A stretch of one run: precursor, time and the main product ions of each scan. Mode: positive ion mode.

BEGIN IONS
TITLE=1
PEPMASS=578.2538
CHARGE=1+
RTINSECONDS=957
59.9571 61
86.0971 393
87.0711 141
102.0891 256
104.1291 752
184.0000 91
226.1111 79
262.9450 405
263.9870 258
267.9750 850
268.9820 641
284.0291 262
285.0230 242
294.0050 118
294.9471 83
322.1180 949
322.9871 999
324.0270 62
425.2931 55
466.9430 62
467.3130 127
490.2740 54
491.2431 108
507.9051 178
508.3010 183
523.2131 51
526.1960 177
531.1330 83
END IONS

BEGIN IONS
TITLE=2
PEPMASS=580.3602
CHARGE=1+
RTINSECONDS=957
59.9900 12
86.0930 72
87.0431 15
104.1100 207
105.1340 65
184.1080 999
184.9901 243
270.0490 13
419.2760 13
420.1710 14
450.0531 24
474.9470 11
476.1731 17
478.2381 11
479.1110 32
479.4300 20
521.0560 12
521.4210 36
525.2290 20
535.3260 48
563.3500 13
END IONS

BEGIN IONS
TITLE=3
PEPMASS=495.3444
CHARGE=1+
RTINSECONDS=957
56.9991 19
59.9830 16
69.0031 14
70.9480 25
85.0150 21
86.0670 73
87.0321 22
89.1080 97
105.1121 140
119.0701 15
125.0690 28
133.0891 57
177.0600 13
184.0291 999
185.0630 257
256.9670 16
257.9800 14
262.2850 15
280.2060 23
312.2900 37
353.2800 12
354.2671 71
365.1950 29
366.2451 26
418.1851 12
459.3850 17
477.2860 122
495.3420 263
END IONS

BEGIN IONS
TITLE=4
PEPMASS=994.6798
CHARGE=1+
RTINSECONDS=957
105.0831 257
106.1151 53
124.9661 24
184.0650 999
185.0551 304
186.0981 186
187.0760 22
258.1520 19
259.0410 11
313.3170 18
314.3240 26
315.3760 14
478.3841 73
479.4070 142
480.3531 150
481.4230 69
496.3830 278
497.4050 554
498.3810 556
499.3890 294
END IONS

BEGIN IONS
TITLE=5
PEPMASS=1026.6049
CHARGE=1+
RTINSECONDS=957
104.1011 999
166.1200 207
184.0590 738
186.0030 179
199.9360 141
328.9990 108
388.0630 270
417.2130 109
460.2421 100
478.9441 265
480.2071 156
497.3810 249
498.3370 396
499.4550 197
531.2040 158
532.4580 142
533.1740 133
536.1710 123
543.9240 150
574.4570 112
575.4890 166
675.5580 202
689.8881 212
794.0590 454
886.5950 123
898.6070 130
925.5160 153
961.4850 127
END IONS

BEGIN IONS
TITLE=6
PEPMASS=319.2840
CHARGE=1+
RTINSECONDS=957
54.8960 63
56.9931 644
59.0520 130
69.0021 125
70.9960 439
81.0500 296
83.0910 129
85.0820 373
89.0170 999
94.9900 345
97.0730 106
99.0171 156
105.1451 55
107.0180 86
109.1410 453
120.9810 183
123.0930 231
133.0830 166
137.0400 70
151.0860 204
165.0200 128
175.1741 71
235.2760 60
263.1711 66
273.1700 91
277.2370 56
283.2130 74
301.2660 323
END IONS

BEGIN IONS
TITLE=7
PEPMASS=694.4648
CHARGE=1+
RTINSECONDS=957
71.0160 56
85.1010 89
87.0901 49
89.0730 37
104.0280 55
121.0000 81
124.9721 130
133.0690 37
147.1101 42
165.0131 172
168.9720 76
177.0521 39
184.0360 405
208.9281 38
212.9601 143
231.0570 61
235.1301 78
247.2220 81
257.0430 125
275.1051 36
290.9580 61
301.1580 45
369.1730 35
438.9590 40
439.3200 476
565.3251 999
565.9760 45
677.3691 79
END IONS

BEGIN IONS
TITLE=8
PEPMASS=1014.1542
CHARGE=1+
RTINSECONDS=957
86.1080 121
104.0931 999
106.1260 40
146.9071 71
149.1300 23
184.0171 63
198.2190 14
313.2890 91
350.3640 14
415.1470 24
458.9740 41
459.3070 596
460.2810 669
461.1581 383
461.8440 13
496.4100 25
502.4230 12
518.2980 203
518.7711 37
519.3220 224
520.3550 184
520.8831 23
521.2430 21
532.9520 12
END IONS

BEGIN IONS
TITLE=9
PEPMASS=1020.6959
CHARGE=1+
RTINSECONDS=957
86.1220 135
104.0900 853
105.0300 79
124.9760 22
184.0710 999
185.0720 135
185.9430 30
198.0450 34
257.9400 29
282.0751 39
283.9890 17
459.2801 14
478.2610 182
478.6600 14
479.3370 50
479.8700 16
480.2171 16
496.2701 202
497.3641 205
498.2140 34
498.5650 27
523.3431 21
552.4360 29
553.1100 79
553.5041 54
554.1890 41
628.5601 14
633.3640 22
END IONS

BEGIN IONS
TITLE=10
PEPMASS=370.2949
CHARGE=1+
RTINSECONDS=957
56.9771 82
66.9450 88
71.0781 95
81.0191 107
88.0540 77
88.9840 94
90.9790 68
95.0030 127
107.0720 78
109.1070 94
121.0290 228
123.0751 57
133.0820 97
135.0190 114
148.9550 677
149.9211 451
159.0070 70
161.0180 67
165.0651 146
167.0470 708
167.9991 420
227.2090 163
261.3200 166
282.0080 142
299.0710 401
300.0251 999
328.0080 120
352.3101 127
END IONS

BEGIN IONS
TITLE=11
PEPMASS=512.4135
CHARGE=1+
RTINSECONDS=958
56.9680 55
71.0260 167
72.9870 27
84.9921 114
86.0410 61
87.0011 39
89.0810 999
102.0560 42
104.1240 154
111.0901 49
133.0500 899
135.0331 23
177.0580 189
184.0040 140
195.1010 28
198.1360 24
202.0150 22
220.8860 25
221.1860 29
257.2940 30
283.2780 59
301.2210 54
327.2101 323
384.7280 21
385.1710 31
441.3990 22
459.4010 77
495.2260 101
END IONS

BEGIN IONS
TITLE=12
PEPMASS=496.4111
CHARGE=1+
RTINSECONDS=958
98.0850 16
100.0560 23
106.0220 999
107.0470 76
183.7940 499
185.8490 111
199.1650 14
240.2920 25
258.2200 189
259.2201 102
419.3170 18
420.3760 130
479.4530 816
END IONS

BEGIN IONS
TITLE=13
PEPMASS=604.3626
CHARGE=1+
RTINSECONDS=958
74.0750 999
75.0941 168
80.9631 59
89.0880 102
95.0640 63
98.9640 61
119.0921 177
120.0740 44
123.0411 76
125.0110 94
133.1000 108
143.1840 38
165.1890 33
184.0090 449
219.2740 55
261.3280 46
336.0150 42
385.2030 34
396.8100 59
401.4840 81
446.0720 44
459.2200 40
477.7670 37
479.4430 33
559.4250 52
569.5441 68
577.1050 33
587.6410 37
END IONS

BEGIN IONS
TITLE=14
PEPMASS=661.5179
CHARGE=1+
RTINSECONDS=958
87.0141 130
88.0530 49
88.9970 999
90.0850 185
91.0920 294
128.9500 59
133.0300 584
134.1051 376
135.0940 257
136.0531 56
147.0020 92
149.0060 52
177.1380 113
177.9571 101
179.0830 105
183.8430 135
184.1750 235
184.9670 54
235.2830 68
290.0080 128
468.8810 65
478.3060 262
510.7210 57
601.1190 51
602.2360 68
607.8060 57
643.3340 71
661.5220 236
END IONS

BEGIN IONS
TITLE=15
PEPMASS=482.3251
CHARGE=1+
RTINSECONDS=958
56.9901 296
70.9720 360
73.0310 35
81.0310 16
85.1080 306
86.0340 30
87.0330 56
87.9060 20
97.1240 26
99.0260 19
104.0861 420
111.0370 31
117.0160 33
130.9990 25
133.0630 999
151.0190 22
175.1080 19
177.1170 265
184.0820 476
195.2021 85
221.0741 27
239.0840 82
271.2530 35
283.1511 591
315.3281 16
377.4180 23
464.3581 56
465.3930 269
END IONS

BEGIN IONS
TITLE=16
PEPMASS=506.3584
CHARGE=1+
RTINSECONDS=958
59.9971 16
69.0610 11
74.0490 15
88.0600 16
102.1171 25
104.0631 999
109.0480 13
120.9851 15
124.9040 12
133.0330 13
184.0510 108
191.2340 16
233.2131 12
240.2080 19
267.8200 42
268.3251 26
365.2310 28
452.2050 11
470.3470 15
488.2240 37
END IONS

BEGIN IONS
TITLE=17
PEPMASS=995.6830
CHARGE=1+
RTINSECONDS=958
86.0660 124
87.0461 33
104.1441 987
105.1110 349
106.0591 92
124.9510 22
184.0641 999
185.0701 371
186.0701 305
187.0000 52
199.0500 12
258.1720 18
313.3500 12
314.2340 15
421.1351 14
478.3960 55
479.3960 136
480.4200 174
481.3871 108
482.3390 52
496.4130 173
497.3840 443
498.3840 627
499.3700 433
500.3690 163
511.4080 11
512.2990 14
513.3130 12
END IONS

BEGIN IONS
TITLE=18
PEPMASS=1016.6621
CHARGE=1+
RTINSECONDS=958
86.0710 220
87.1240 51
105.0971 351
106.0820 70
146.9380 146
149.0100 27
184.0871 722
185.0540 78
313.3720 73
314.0700 28
315.2740 45
368.0190 32
379.9831 31
459.2831 599
459.7800 30
460.3180 999
461.2970 863
462.2630 423
478.3300 54
479.5451 29
496.3311 194
497.3300 221
502.3230 62
503.2390 32
518.3101 157
519.3220 342
520.4091 511
521.3240 336
END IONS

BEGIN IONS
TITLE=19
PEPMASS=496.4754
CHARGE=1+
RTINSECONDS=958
60.9140 14
88.0230 195
88.9590 255
99.0020 39
103.8840 156
106.0920 999
185.8450 19
199.1400 29
239.2710 14
240.1400 39
257.2420 14
258.1640 395
283.3240 31
313.3140 982
419.2860 25
END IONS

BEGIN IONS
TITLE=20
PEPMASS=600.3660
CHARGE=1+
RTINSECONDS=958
60.0160 11
70.9751 14
86.0950 80
88.9930 181
104.1441 86
105.1070 12
125.0640 15
133.1060 118
177.0970 17
184.0341 999
257.0090 16
257.9630 19
260.0400 15
272.0530 10
273.9820 26
283.9480 125
297.9650 12
301.9550 14
312.0240 11
314.1110 14
316.0960 43
331.8840 10
415.1740 10
478.2070 13
495.2290 20
497.3361 11
498.2780 202
554.3510 118
END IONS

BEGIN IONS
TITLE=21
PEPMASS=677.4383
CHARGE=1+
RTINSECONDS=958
71.0331 347
85.0690 229
86.9950 97
89.0900 228
93.0760 42
99.0100 39
125.0080 897
133.0860 213
147.1470 155
148.9620 51
163.1251 45
165.0681 650
169.0181 655
175.0600 31
176.9001 31
184.0051 571
185.0950 86
209.0531 185
213.0161 213
231.0430 153
247.1631 475
257.1111 216
275.1210 45
291.1470 554
301.0850 131
319.3800 41
439.1850 999
565.3301 651
END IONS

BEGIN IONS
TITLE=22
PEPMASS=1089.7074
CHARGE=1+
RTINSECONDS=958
86.0671 55
104.0511 228
124.9611 22
184.0961 999
478.2640 53
478.7491 16
496.4051 225
594.4720 218
END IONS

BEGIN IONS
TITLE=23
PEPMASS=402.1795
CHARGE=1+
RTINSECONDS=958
73.0270 204
91.0560 187
99.0721 806
100.0440 220
107.0240 61
121.0240 112
125.1351 57
129.0680 91
148.9721 249
149.9230 169
167.0531 227
168.0180 119
171.0910 213
185.0640 113
220.9890 335
222.0491 750
225.0200 736
226.0280 999
226.9390 165
227.9731 153
239.0250 505
240.0620 595
295.0110 259
296.0440 867
299.1431 176
300.0380 450
313.1190 76
314.0730 209
END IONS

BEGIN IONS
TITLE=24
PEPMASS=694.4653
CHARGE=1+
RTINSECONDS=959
124.9821 223
133.0811 200
147.1021 154
151.1190 84
168.9080 137
184.0010 999
184.8870 99
227.0971 92
247.2220 142
281.2420 94
284.0350 96
292.1400 217
320.2131 96
344.9790 90
379.0391 81
410.9971 111
439.1761 471
440.2210 458
515.1661 165
561.2740 119
565.2271 379
566.2161 665
589.2710 86
631.3740 78
639.5940 97
650.6040 94
659.5360 87
678.3850 81
END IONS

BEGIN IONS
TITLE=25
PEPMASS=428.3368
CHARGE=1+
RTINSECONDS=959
56.9711 87
71.0761 140
72.9650 262
85.1060 113
89.0270 181
90.9990 274
99.0040 155
119.0471 118
120.9871 279
122.0081 64
133.0970 349
139.1791 73
148.9780 297
165.1860 80
166.9020 173
186.0491 95
203.0720 332
204.1520 262
205.0670 187
209.1310 62
271.0960 154
272.0770 121
323.0861 62
325.0510 109
341.0750 181
342.8931 64
358.3290 63
358.9230 999
END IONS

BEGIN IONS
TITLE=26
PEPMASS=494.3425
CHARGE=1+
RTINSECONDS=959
59.9450 14
71.0011 11
86.1230 76
94.9190 11
121.1440 11
125.0791 28
151.1371 14
184.0450 999
245.0591 17
256.0821 32
267.0041 13
308.2090 12
309.0021 14
311.3870 31
353.1460 12
363.2230 22
364.0400 63
364.3580 35
364.7090 12
365.2330 144
420.2780 30
421.2620 78
438.2680 19
458.4260 14
476.3770 135
477.2980 19
END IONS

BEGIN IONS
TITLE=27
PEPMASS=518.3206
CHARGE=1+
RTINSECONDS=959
147.0600 205
335.3781 11
415.3300 39
459.1130 828
459.5520 999
END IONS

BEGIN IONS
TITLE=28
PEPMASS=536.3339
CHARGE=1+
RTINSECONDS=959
60.0061 25
72.9810 41
91.0120 39
95.1050 17
104.0741 999
105.0680 37
149.0810 157
166.9581 127
184.0901 939
202.9430 31
221.0891 40
223.0600 52
239.1530 36
281.1201 153
284.1380 25
298.2130 39
299.0400 746
302.0561 19
340.9510 23
344.9970 110
358.7740 69
359.1650 29
415.0140 212
459.2761 38
477.2170 133
503.0930 44
518.3090 145
518.7791 17
END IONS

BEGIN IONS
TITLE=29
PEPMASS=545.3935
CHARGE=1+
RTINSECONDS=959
60.0390 14
86.0601 72
102.0051 12
104.0721 417
105.0750 101
117.0750 14
121.0430 12
124.9960 20
133.0921 22
146.9780 48
147.9451 11
184.0381 999
185.0480 157
199.1610 15
257.1460 14
258.1041 21
258.9510 12
285.1320 12
340.1960 26
445.2071 36
473.4731 16
486.2990 58
501.3000 48
517.3430 12
527.4160 68
END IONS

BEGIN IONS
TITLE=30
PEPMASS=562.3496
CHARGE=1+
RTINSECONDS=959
86.1031 340
88.0920 796
104.0970 788
183.9880 999
234.9540 82
264.8210 83
268.0430 830
269.0430 72
270.2350 80
293.9900 638
306.0831 182
307.1350 84
323.2450 76
324.0461 322
328.9040 72
331.0321 159
332.0381 86
337.1891 86
399.3430 115
413.2250 135
426.3110 786
473.1310 358
506.1080 244
506.4710 267
507.1400 351
525.0890 240
532.2980 570
544.2540 155
END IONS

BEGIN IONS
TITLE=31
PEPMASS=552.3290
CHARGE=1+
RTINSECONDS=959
86.1070 239
104.0990 351
149.0851 109
166.9790 113
184.0880 299
221.0771 228
222.0570 111
223.0710 167
225.0640 188
226.1310 116
226.9880 118
239.0831 292
240.0980 182
241.0600 251
255.0240 256
255.8871 165
257.9150 177
271.9950 310
281.9351 882
295.9240 133
299.1220 117
300.0140 149
301.0310 83
313.9901 425
329.9611 92
371.0430 96
493.3531 206
496.2371 999
END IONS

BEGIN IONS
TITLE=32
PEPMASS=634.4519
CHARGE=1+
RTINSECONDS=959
71.0270 185
85.0981 111
87.0230 93
88.9911 575
104.0111 32
119.1540 35
121.0070 185
123.1460 38
125.0280 88
131.0830 61
133.0830 447
135.1330 32
147.0210 87
163.0890 59
165.0120 106
166.0060 42
177.1180 132
184.0840 999
192.8070 29
209.0400 73
247.1750 209
279.0690 31
291.2940 335
395.1230 78
396.0771 44
451.1631 40
575.2031 61
598.6030 29
END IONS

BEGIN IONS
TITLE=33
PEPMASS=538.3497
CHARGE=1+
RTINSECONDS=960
73.0480 67
86.1190 178
89.0440 80
104.0340 323
133.1021 93
149.0341 148
151.1440 66
167.0220 107
168.0901 89
184.0150 999
185.1520 69
223.0600 90
225.0440 70
240.9411 93
282.9300 68
299.0390 413
299.9970 200
300.9531 541
346.7581 66
347.2271 65
360.9800 74
416.7900 70
417.1750 241
481.9701 92
482.3080 326
482.6520 141
505.2451 121
520.4090 209
END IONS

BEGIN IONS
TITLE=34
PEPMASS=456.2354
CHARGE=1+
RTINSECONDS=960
57.0160 59
58.9630 46
71.0460 80
85.1061 61
87.0020 202
89.0350 76
95.1090 38
102.0630 40
104.1210 118
121.0050 30
121.9830 36
123.0620 27
124.1460 25
130.1391 35
130.9781 24
133.1390 41
149.0910 46
165.1230 64
184.1111 133
193.8890 30
227.0390 67
231.0440 45
271.2480 35
306.2690 999
313.1721 25
357.2591 50
402.3851 22
403.3000 91
END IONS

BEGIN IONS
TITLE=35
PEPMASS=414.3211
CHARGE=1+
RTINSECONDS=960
57.0210 187
58.9000 80
59.9960 77
71.0650 377
85.0300 538
88.9721 613
95.0900 101
109.0310 76
111.1380 186
119.1290 154
121.1480 576
123.1000 160
128.9350 75
133.0170 332
146.9440 114
165.0940 638
177.1021 82
184.1580 72
186.1331 73
209.1780 159
271.1300 999
291.1971 143
308.0981 114
346.3010 85
361.2610 128
367.9931 85
379.4140 190
396.3461 155
END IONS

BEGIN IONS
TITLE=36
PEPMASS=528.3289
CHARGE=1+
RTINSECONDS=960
71.0350 11
83.0110 13
89.0561 24
111.1000 15
125.0781 26
133.0570 23
183.9841 999
228.1281 14
387.3141 24
510.4620 46
END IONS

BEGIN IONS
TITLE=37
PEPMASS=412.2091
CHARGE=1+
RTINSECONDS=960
58.0420 35
58.9690 47
59.9490 33
70.9220 57
81.0940 34
85.1010 58
86.0970 34
87.0280 79
89.0661 34
95.0800 52
100.0180 62
104.0590 82
122.0320 29
123.0390 55
133.0980 173
134.0030 124
150.0610 109
165.1190 33
165.8940 32
184.0970 286
209.2351 37
285.0560 46
306.2510 999
327.0950 51
328.2830 54
370.2920 61
376.2050 43
377.3161 62
END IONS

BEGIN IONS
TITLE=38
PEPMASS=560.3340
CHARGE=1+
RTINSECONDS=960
71.0690 188
85.0640 110
86.0830 297
89.0191 272
102.0730 187
104.1440 999
121.0761 128
123.0591 116
133.1620 341
149.0930 105
165.0570 187
176.9780 134
184.1020 717
207.9690 133
261.0551 140
267.8320 412
305.1850 226
321.8900 320
322.2900 152
397.2551 160
403.4920 110
424.2520 230
487.1611 178
501.1290 98
507.1211 143
507.4970 107
530.2671 109
542.1271 126
END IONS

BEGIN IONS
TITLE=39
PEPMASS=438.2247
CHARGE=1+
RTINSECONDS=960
56.9131 418
58.9830 30
69.0270 26
71.0701 451
73.0000 31
82.9800 67
85.1131 363
87.1070 30
87.9960 43
89.1021 999
97.1290 39
99.1090 23
102.1270 26
107.0740 23
111.1421 27
125.0431 20
133.1461 892
151.0610 82
175.1100 19
177.0470 202
183.9261 36
195.0650 91
221.1970 19
239.1501 703
284.3560 23
377.2301 22
420.3100 31
421.3481 367
END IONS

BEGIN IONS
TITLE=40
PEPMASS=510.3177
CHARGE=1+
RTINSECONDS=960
56.9500 14
70.9830 22
74.0500 15
81.0680 16
86.1060 83
89.0520 43
97.1121 14
104.1260 345
109.0470 15
118.1280 51
120.9031 15
132.9620 22
137.0021 16
138.9260 33
142.0140 22
164.1101 17
177.0840 44
184.0630 999
198.1080 507
211.0430 19
219.0480 18
256.2831 20
296.3560 61
313.1500 64
347.2560 28
457.4100 14
492.2810 79
492.6780 20
END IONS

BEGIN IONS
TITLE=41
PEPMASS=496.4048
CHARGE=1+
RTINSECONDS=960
60.8950 13
71.9100 17
73.9110 11
85.8960 47
86.8830 180
88.9140 269
91.9990 13
96.1010 15
96.8530 21
106.1031 981
125.8540 84
181.8870 34
199.1330 30
239.3020 14
240.1541 37
257.2170 12
258.1100 406
283.3340 33
312.7281 18
313.3030 999
419.2740 13
END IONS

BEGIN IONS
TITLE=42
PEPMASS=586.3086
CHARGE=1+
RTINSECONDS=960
85.0601 15
86.1230 68
86.9881 23
88.9570 21
104.0611 601
134.0120 11
146.9100 36
175.1321 14
177.1080 21
184.0320 49
262.1260 18
311.2740 12
313.1720 32
383.3571 10
384.8021 14
428.0850 27
432.4420 14
437.3340 60
439.3000 12
458.8140 19
459.3200 999
459.9590 22
486.2050 11
517.9620 30
518.3510 669
551.2241 11
END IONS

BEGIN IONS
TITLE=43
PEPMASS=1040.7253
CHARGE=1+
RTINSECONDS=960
87.0430 42
146.9680 268
184.0241 999
185.0880 50
313.2330 59
339.2841 128
340.3920 53
410.2340 53
429.6500 38
459.2050 316
459.5570 202
460.3180 479
478.3281 163
485.2150 235
486.1430 99
486.4701 131
496.2030 179
496.5210 75
497.5410 128
518.3741 104
519.3671 124
526.1490 52
527.4141 108
544.3540 259
545.2300 458
545.6690 78
551.4450 89
567.7070 37
END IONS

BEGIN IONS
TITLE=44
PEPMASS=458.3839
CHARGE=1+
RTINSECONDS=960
71.1031 171
82.9761 99
88.0810 99
89.0410 667
109.0170 121
121.0361 527
127.0280 691
133.0820 786
139.0350 147
147.0411 83
149.0480 91
163.0671 86
165.0690 548
176.9400 82
181.0860 159
199.1350 246
203.1010 360
209.1620 247
247.1530 200
290.9780 129
291.3270 164
300.0700 92
308.1230 131
315.1870 999
329.0760 189
329.3990 102
346.2740 149
441.3810 151
END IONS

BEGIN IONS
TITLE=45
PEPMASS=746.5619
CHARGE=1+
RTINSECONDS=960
70.9931 66
73.0340 37
83.0760 35
87.0110 156
89.0210 999
111.0090 48
117.0720 124
130.9630 37
133.0801 579
139.0831 41
146.9060 40
174.9800 47
177.2030 190
184.1261 742
215.0981 61
224.1530 64
227.2271 33
232.0650 42
250.0001 66
272.8881 32
401.0970 66
503.2291 57
505.5150 67
512.8590 48
563.2471 55
563.8870 48
700.5270 51
728.5000 31
END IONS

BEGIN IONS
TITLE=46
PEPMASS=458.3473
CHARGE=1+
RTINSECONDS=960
57.0061 46
69.0610 15
71.0900 37
73.0140 16
81.0630 19
83.1031 20
89.0780 52
91.0960 13
95.1310 40
97.0440 12
109.0981 26
123.1440 12
133.1151 24
146.9171 805
148.9790 37
159.0420 19
167.0490 32
177.0000 38
221.1190 58
225.0200 50
239.1131 62
257.2560 28
295.1841 11
299.0641 47
313.3021 999
313.8841 17
335.2800 29
415.2501 140
END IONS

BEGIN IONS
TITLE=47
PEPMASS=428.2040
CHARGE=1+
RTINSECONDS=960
56.9220 237
57.9670 29
69.0740 31
71.0371 289
72.0710 50
81.0350 58
82.0880 25
83.0490 28
85.0981 137
89.1271 129
93.0450 31
121.0451 421
122.0590 78
133.1010 124
139.1160 356
140.1090 195
149.1010 26
150.0770 34
165.0350 217
177.1091 36
185.1250 261
186.1020 175
203.1281 999
204.1140 594
209.0801 61
227.1270 30
261.3080 65
271.1010 343
END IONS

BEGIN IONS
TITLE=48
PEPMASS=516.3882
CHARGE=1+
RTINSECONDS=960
56.9180 88
70.9830 200
89.0620 520
102.0630 218
103.0330 65
104.1001 999
121.0151 250
133.0370 576
147.1211 100
162.9861 72
164.9150 138
177.0290 161
179.1941 49
184.0130 204
207.1811 54
208.8850 73
209.2010 98
261.0080 76
305.1701 242
311.9091 45
359.2710 453
369.4241 57
383.2550 49
415.9321 81
457.1580 195
486.8620 87
498.2891 72
499.3680 158
END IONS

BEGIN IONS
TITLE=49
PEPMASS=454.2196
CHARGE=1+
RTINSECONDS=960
56.9750 33
70.9340 45
80.9750 59
85.0421 97
87.0990 41
88.0990 60
88.9750 34
95.0230 42
97.1111 43
104.0940 120
109.0150 56
131.0711 54
133.1240 30
142.0570 45
184.0130 269
202.0020 31
210.1551 59
239.1181 45
257.1441 57
282.2690 78
283.2691 46
313.2660 999
352.1320 37
394.2061 34
410.3320 29
411.8411 28
436.3440 87
437.2030 32
END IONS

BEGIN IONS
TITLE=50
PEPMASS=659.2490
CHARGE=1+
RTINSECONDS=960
71.0600 11
87.0071 74
89.0001 999
90.0390 135
130.9300 27
133.0930 858
134.1210 201
175.1210 23
177.0560 179
178.0750 72
184.1711 14
222.1801 12
239.0590 19
282.9970 14
284.3170 23
301.9750 25
392.8860 11
416.3771 11
459.3540 49
459.9200 12
460.3980 83
613.1850 11
END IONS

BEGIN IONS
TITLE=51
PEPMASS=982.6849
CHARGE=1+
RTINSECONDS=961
125.9330 55
145.1830 49
173.1860 40
184.0690 600
201.9590 37
215.8430 90
249.2350 59
284.3100 70
297.8031 49
300.9770 38
337.0080 40
428.4201 67
471.2291 41
477.8740 48
478.3190 168
492.2560 52
496.4221 999
496.8270 102
522.4290 61
552.2941 39
597.7210 65
643.5520 58
728.0790 58
748.9280 37
768.9190 38
797.4280 121
801.5490 44
850.4811 58
END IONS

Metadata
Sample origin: Homo sapiens
Instrument: Orbitrap Eclipse
Preparation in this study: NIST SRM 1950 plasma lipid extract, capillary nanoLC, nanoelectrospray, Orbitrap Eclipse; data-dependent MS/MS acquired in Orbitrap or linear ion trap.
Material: plasma (NIST SRM 1950 reference material)
Method: MS/MS in quadrupole linear ion trap
Dataset: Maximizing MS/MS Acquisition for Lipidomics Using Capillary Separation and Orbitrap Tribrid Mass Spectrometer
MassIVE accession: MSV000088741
